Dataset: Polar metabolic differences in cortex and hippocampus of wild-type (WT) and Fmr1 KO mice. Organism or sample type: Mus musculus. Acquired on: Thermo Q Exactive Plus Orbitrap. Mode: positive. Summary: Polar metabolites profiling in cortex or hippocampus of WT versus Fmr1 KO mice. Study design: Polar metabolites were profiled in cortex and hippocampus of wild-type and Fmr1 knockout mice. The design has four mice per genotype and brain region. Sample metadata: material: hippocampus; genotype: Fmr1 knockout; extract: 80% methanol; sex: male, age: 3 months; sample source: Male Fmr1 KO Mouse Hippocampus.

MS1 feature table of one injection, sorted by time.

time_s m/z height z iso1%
113 121.101 2.8e5 - -
113 115.076 2.4e5 - -
113 153.091 2.2e5 - -
113 149.060 2.2e5 - -
113 141.091 1.9e5 - -
113 281.196 1.8e5 - -
113 217.122 1.8e5 - -
113 139.112 1.8e5 - -
113 107.086 1.7e5 - -
113 105.070 1.7e5 - -
113 99.044 1.7e5 - -
113 125.096 1.6e5 - -
113 240.196 1.3e5 - -
113 204.105 1.3e5 - -
113 372.310 1.3e5 - -
113 230.211 1.3e5 - -
113 161.132 1.2e5 - -
113 408.162 1.1e5 - -
113 253.143 1.1e5 - -
113 219.174 1.1e5 - -
113 237.185 1.0e5 - -
113 283.190 8.7e4 - -
113 370.295 8.7e4 - -
113 169.122 8.4e4 - -
113 468.308 8.2e4 - -
113 214.180 8.2e4 - -
113 324.201 7.1e4 - -
113 265.216 7.1e4 - -
113 205.159 7.0e4 - -
113 120.089 5.3e4 - -
115 97.065 4.4e5 - -
115 109.101 3.1e5 - -
115 107.049 2.8e5 - -
115 169.086 2.7e5 - -
115 344.279 2.3e5 - -
115 137.096 2.2e5 - -
115 211.133 2.1e5 - -
115 201.127 2.0e5 - -
115 123.117 1.9e5 - -
115 155.107 1.9e5 - -
115 301.216 1.8e5 - -
115 193.122 1.6e5 - -
115 223.096 1.5e5 - -
115 109.065 1.5e5 - -
115 328.233 1.5e5 - -
115 177.127 1.4e5 - -
115 207.138 1.3e5 - -
115 172.169 1.3e5 - -
115 316.265 1.3e5 - -
115 193.159 1.3e5 - -
115 151.112 1.3e5 - -
115 223.133 1.1e5 - -
115 200.165 1.1e5 - -
115 261.126 1.1e5 - -
115 229.143 1.0e5 - -
115 93.070 1.0e5 - -
115 185.117 1.0e5 - -
115 371.326 1.0e5 - -
115 476.306 9.5e4 - -
115 201.204 9.0e4 - -
115 137.132 7.8e4 - -
115 189.127 7.5e4 - -
115 203.107 7.3e4 - -
115 258.207 6.8e4 - -
115 325.222 6.0e4 - -
116 319.226 2.6e5 1 22
116 101.060 2.6e5 - -
116 337.237 1.8e5 - -
116 165.091 1.7e5 - -
116 216.196 1.6e5 - -
116 139.075 1.6e5 - -
116 423.288 1.6e5 - -
116 237.170 1.6e5 - -
116 209.154 1.5e5 - -
116 330.227 1.4e5 - -
116 287.081 1.3e5 - -
116 165.127 1.0e5 - -
116 235.169 9.7e4 - -
116 131.070 9.7e4 - -
116 352.233 8.6e4 - -
116 336.201 7.9e4 - -
116 85.065 7.8e4 - -
116 278.160 6.7e4 - -
116 206.154 6.3e4 - -
118 343.295 4.7e5 - -
118 103.956 4.2e5 - -
118 267.180 4.0e5 - -
118 95.086 3.5e5 - -
118 388.254 2.9e5 - -
118 684.273 2.1e5 - -
118 432.280 1.9e5 - -
118 257.222 1.8e5 - -
118 172.133 1.8e5 - -
118 135.117 1.5e5 - -
118 480.278 1.4e5 - -
118 533.326 1.4e5 - -
118 181.122 1.3e5 - -
118 304.248 1.3e5 - -
118 175.112 1.2e5 - -
118 311.206 1.2e5 - -
118 213.148 1.1e5 - -
118 227.164 1.1e5 - -
118 498.288 9.2e4 - -
118 173.132 7.6e4 - -
118 214.099 6.6e4 - -
119 180.175 5.7e5 - -
119 208.170 3.4e5 - -
119 163.148 2.1e5 - -
119 181.159 1.9e5 - -
119 274.274 1.9e5 - -
119 81.070 1.6e5 - -
119 314.217 1.4e5 - -
119 193.143 1.3e5 - -
119 124.112 1.3e5 - -
119 297.191 1.2e5 - -
119 327.216 1.1e5 - -
119 394.222 7.6e4 - -
119 309.206 7.6e4 - -
121 156.138 5.0e5 - -
121 344.228 4.4e5 1 24
121 223.154 4.0e5 - -
121 118.065 3.0e5 - -
121 245.186 2.0e5 - -
121 316.248 1.8e5 - -
121 327.201 1.5e5 - -
121 279.170 1.5e5 - -
121 353.232 1.3e5 - -
122 73.026 5.8e5 - -
122 530.529 5.2e5 - -
122 300.202 4.1e5 - -
122 287.141 3.5e5 - -
122 253.164 3.2e5 - -
122 230.175 2.9e5 - -
122 380.256 2.3e5 - -
122 415.232 1.8e5 - -
122 167.107 1.8e5 - -
122 314.232 1.7e5 - -
122 620.364 1.6e5 - -
122 73.137 1.4e5 - -
122 184.170 1.3e5 - -
122 149.133 1.2e5 - -
122 197.117 1.2e5 - -
122 404.095 1.1e5 - -
122 546.524 1.0e5 - -
122 306.264 9.4e4 - -
122 83.050 9.2e4 - -
124 275.142 4.4e5 - -
124 231.170 4.1e5 - -
124 231.078 4.1e5 - -
124 209.138 4.0e5 - -
124 151.039 4.0e5 - -
124 138.055 3.9e5 - -
124 304.167 3.9e5 - -
124 197.044 3.6e5 - -
124 583.198 3.5e5 - -
124 256.081 3.4e5 - -
124 990.340 3.1e5 1 37
124 216.159 3.1e5 - -
124 334.113 3.0e5 - -
124 576.571 2.8e5 - -
124 450.269 2.8e5 - -
124 144.066 2.8e5 - -
124 890.656 2.7e5 1 57
124 745.251 2.3e5 - -
124 256.175 2.2e5 - -
124 196.060 2.2e5 - -
124 288.217 2.1e5 - -
124 183.102 2.0e5 - -
124 594.582 2.0e5 - -
124 133.086 2.0e5 - -
124 179.034 2.0e5 - -
124 214.071 2.0e5 - -
124 402.233 2.0e5 - -
124 426.321 1.9e5 - -
124 170.154 1.9e5 - -
124 188.074 1.8e5 - -
124 167.034 1.8e5 - -
124 232.081 1.8e5 - -
124 153.127 1.6e5 - -
124 152.143 1.6e5 - -
124 84.045 1.5e5 - -
124 872.644 1.5e5 - -
124 175.015 1.5e5 - -
124 812.367 1.5e5 - -
124 174.185 1.4e5 - -
124 213.112 1.4e5 - -
124 201.112 1.3e5 - -
124 209.117 1.3e5 - -
124 211.097 1.3e5 - -
124 241.180 1.3e5 - -
124 381.188 1.3e5 - -
124 150.055 1.2e5 - -
124 225.112 1.2e5 - -
124 215.128 1.2e5 - -
124 215.055 1.2e5 - -
124 95.050 1.2e5 - -
124 158.118 1.1e5 - -
124 182.045 1.1e5 - -
124 177.112 1.0e5 - -
124 168.066 1.0e5 - -
124 199.097 1.0e5 - -
124 238.071 9.8e4 - -
124 281.174 9.8e4 - -
124 184.060 9.2e4 - -
124 181.086 9.1e4 - -
124 300.216 9.0e4 - -
124 98.060 8.5e4 - -
124 191.107 8.4e4 - -
124 147.065 8.4e4 - -
124 368.144 7.8e4 - -
124 285.169 7.3e4 - -
124 756.634 7.2e4 - -
124 166.050 6.9e4 - -
124 382.271 6.3e4 - -
125 238.107 3.9e5 - -
125 208.097 2.8e5 - -
125 166.086 2.3e5 - -
125 358.207 1.9e5 - -
125 111.044 1.8e5 - -
125 204.123 1.7e5 - -
125 220.097 1.7e5 - -
125 434.195 1.5e5 - -
125 216.069 1.4e5 - -
125 192.159 1.3e5 - -
125 318.181 1.2e5 - -
125 178.050 1.1e5 - -
125 332.243 1.0e5 - -
125 136.039 9.7e4 - -
125 151.075 8.2e4 - -
126 529.298 2.1e5 1 28
126 228.123 1.5e5 - -
126 187.144 1.2e5 - -
126 304.212 4.9e4 - -
128 730.166 1.3e5 - -
128 126.091 1.1e5 - -
128 128.107 1.1e5 - -
129 260.185 4.9e5 1 17
129 201.160 1.8e5 - -
129 231.043 9.4e4 - -
129 190.086 8.8e4 - -
129 367.172 8.7e4 - -
129 219.080 8.7e4 - -
129 187.096 8.2e4 - -
129 105.074 6.5e4 - -
129 788.542 5.6e4 - -
129 168.102 4.0e4 - -
131 154.086 1.1e5 - -
131 140.107 4.0e4 - -
132 308.091 2.9e5 - -
132 142.086 1.3e5 - -
132 196.097 1.1e5 - -
132 136.076 6.1e4 - -
132 523.359 4.5e4 - -
132 278.248 3.7e4 - -
134 122.081 2.8e5 - -
134 212.085 1.2e5 - -
134 421.317 8.5e4 - -
134 111.117 4.6e4 - -
135 232.191 2.6e5 - -
135 174.112 1.0e5 - -
135 217.154 1.0e5 - -
135 237.123 6.5e4 - -
135 240.180 5.8e4 - -
135 295.165 5.4e4 - -
135 108.081 4.6e4 - -
135 242.175 4.2e4 - -
137 449.348 1.7e5 1 32
137 178.107 1.1e5 - -
137 162.058 1.1e5 - -
137 280.162 8.6e4 - -
137 222.116 7.2e4 - -
137 231.123 7.2e4 - -
137 160.133 6.2e4 - -
137 165.112 5.1e4 - -
137 166.123 4.6e4 - -
137 141.102 3.9e4 - -
137 272.186 3.8e4 - -
137 120.066 3.6e4 - -
138 212.091 2.7e5 - -
138 103.956 2.6e5 - -
138 105.954 1.6e5 - -
138 404.095 1.3e5 - -
138 186.113 1.1e5 - -
138 206.154 9.5e4 - -
138 156.102 9.2e4 - -
138 209.107 7.0e4 - -
138 326.378 6.9e4 - -
138 227.175 5.1e4 - -
138 904.589 4.5e4 - -
138 182.118 4.3e4 - -
138 101.116 3.8e4 - -
140 215.978 1.7e5 - -
140 137.025 7.3e4 - -
140 761.587 4.4e4 - -
141 212.087 1.4e5 - -
141 530.347 5.0e4 - -
142 212.106 9.6e4 - -
142 118.091 5.1e4 - -
142 134.071 4.7e4 - -
142 147.076 3.8e4 - -
144 124.087 1.2e5 - -
144 84.081 6.5e4 - -
144 245.149 3.6e4 - -
144 125.082 3.5e4 - -
144 174.058 3.4e4 - -
145 168.123 1.1e5 - -
145 144.138 8.2e4 - -
145 225.196 4.1e4 - -
147 138.091 9.2e4 - -
147 144.102 8.2e4 - -
148 83.061 3.5e5 - -
148 138.017 4.8e4 - -
150 119.086 4.6e5 - -
150 191.085 2.7e5 - -
150 149.074 1.5e5 - -
150 192.069 1.3e5 - -
150 233.149 1.2e5 - -
150 172.146 6.3e4 - -
150 118.091 4.1e4 - -
151 89.060 2.4e5 - -
151 275.106 7.9e4 - -
151 134.081 4.8e4 - -
153 298.347 5.3e5 - -
153 284.961 8.7e4 - -
153 169.097 5.0e4 - -
153 258.170 4.4e4 - -
153 941.974 4.2e4 - -
153 148.133 3.3e4 - -
154 119.086 4.5e5 - -
154 112.087 1.4e5 - -
154 203.139 1.2e5 - -
154 188.129 9.1e4 - -
154 237.196 8.7e4 - -
154 112.051 8.3e4 - -
154 243.087 7.6e4 - -
154 153.074 6.3e4 - -
154 150.077 6.1e4 - -
154 118.082 5.0e4 - -
154 145.097 4.5e4 - -
154 223.108 4.0e4 - -
154 150.091 3.8e4 - -
154 166.098 3.6e4 - -
154 85.051 3.5e4 - -
156 100.076 2.3e5 - -
156 199.169 5.0e4 - -
157 172.112 5.0e5 - -
157 183.186 4.3e5 - -
157 264.268 3.9e5 - -
157 435.167 3.0e5 - -
157 156.158 3.0e5 - -
157 243.185 2.9e5 1 21
157 131.064 2.0e5 - -
157 423.130 1.6e5 - -
157 115.087 1.6e5 - -
157 437.164 1.6e5 - -
157 444.404 1.6e5 - -
157 143.118 1.5e5 - -
157 200.143 1.4e5 - -
157 182.190 1.4e5 - -
157 299.350 1.3e5 - -
157 110.060 1.2e5 - -
157 133.076 1.2e5 - -
157 153.139 1.1e5 - -
157 183.095 1.1e5 - -
157 125.071 1.0e5 - -
157 157.170 9.5e4 - -
157 213.138 9.3e4 - -
157 229.170 9.2e4 - -
157 129.139 9.1e4 - -
157 176.020 8.6e4 - -
157 204.051 8.5e4 - -
157 137.107 8.0e4 - -
157 532.535 7.9e4 - -
157 188.107 7.8e4 - -
157 128.144 6.8e4 - -
157 140.011 6.2e4 - -
157 209.107 6.1e4 - -
157 108.081 5.9e4 - -
157 195.088 4.9e4 - -
157 157.134 4.8e4 - -
157 123.092 4.4e4 - -
157 186.185 4.4e4 - -
157 176.093 4.4e4 - -
157 160.170 4.1e4 - -
157 218.211 4.0e4 - -
157 167.081 3.8e4 - -
158 278.038 2.0e5 - -
158 170.117 1.9e5 - -
158 354.409 1.3e5 - -
158 369.083 1.2e5 - -
158 411.094 1.2e5 - -
158 262.253 8.9e4 - -
158 277.199 8.4e4 - -
158 124.076 7.8e4 - -
158 236.028 7.7e4 - -
158 139.050 6.2e4 - -
158 163.075 5.8e4 - -
158 122.097 5.1e4 - -
158 130.123 4.7e4 - -
158 132.066 4.5e4 - -
